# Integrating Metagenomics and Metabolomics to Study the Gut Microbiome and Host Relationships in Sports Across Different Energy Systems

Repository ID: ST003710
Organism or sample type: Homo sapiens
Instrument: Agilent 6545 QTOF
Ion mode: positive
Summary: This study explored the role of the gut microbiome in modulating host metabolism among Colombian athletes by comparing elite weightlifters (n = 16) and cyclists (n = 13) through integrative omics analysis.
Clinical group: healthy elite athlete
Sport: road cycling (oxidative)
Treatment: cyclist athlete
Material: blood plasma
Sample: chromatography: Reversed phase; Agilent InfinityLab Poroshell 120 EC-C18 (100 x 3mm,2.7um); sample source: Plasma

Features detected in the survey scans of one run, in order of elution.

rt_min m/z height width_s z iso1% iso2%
15.70 298.380 1.9e3 52 - - -
15.70 779.584 1.8e3 6 - - -
15.70 212.238 1.8e3 22 - - -
15.70 864.498 1.8e3 29 - - -
15.70 116.971 1.4e3 7 - - -
15.72 619.492 7.9e3 19 1 38 -
15.72 59.049 4.3e3 75 - - -
15.72 748.588 2.4e3 16 - - -
15.72 886.516 1.9e3 49 - - -
15.72 742.652 1.7e3 8 - - -
15.72 804.644 1.6e3 7 - - -
15.73 403.358 3.5e3 5 - - -
15.73 754.593 2.6e3 7 - - -
15.73 848.620 1.5e3 8 - - -
15.73 888.524 1.5e3 5 - - -
15.75 564.440 7.5e3 10 - - -
15.75 841.486 1.8e3 11 - - -
15.75 798.681 1.8e3 5 - - -
15.75 801.686 1.7e3 6 - - -
15.75 680.482 1.7e3 9 - - -
15.75 584.481 1.5e3 16 - - -
15.76 430.383 7.4e3 32 - - -
15.76 1078.300 1.4e3 8 - - -
15.78 862.503 3.5e3 74 - - -
15.78 899.496 2.3e3 40 - - -
15.78 826.569 1.7e3 11 - - -
15.81 367.358 7.2e3 3 - - -
15.81 766.652 2.5e3 6 - - -
15.81 920.468 1.7e3 16 - - -
15.81 707.541 1.6e3 15 - - -
15.83 379.285 8.1e3 5 - - -
15.83 539.432 6.4e3 9 - - -
15.83 848.273 6.3e3 128 - - -
15.83 405.374 6.2e3 7 - - -
15.83 736.576 2.8e3 92 - - -
15.83 805.606 2.6e3 6 - - -
15.83 719.539 2.2e3 10 - - -
15.83 794.511 1.9e3 11 - - -
15.83 835.539 1.6e3 5 - - -
15.83 458.348 1.4e3 11 - - -
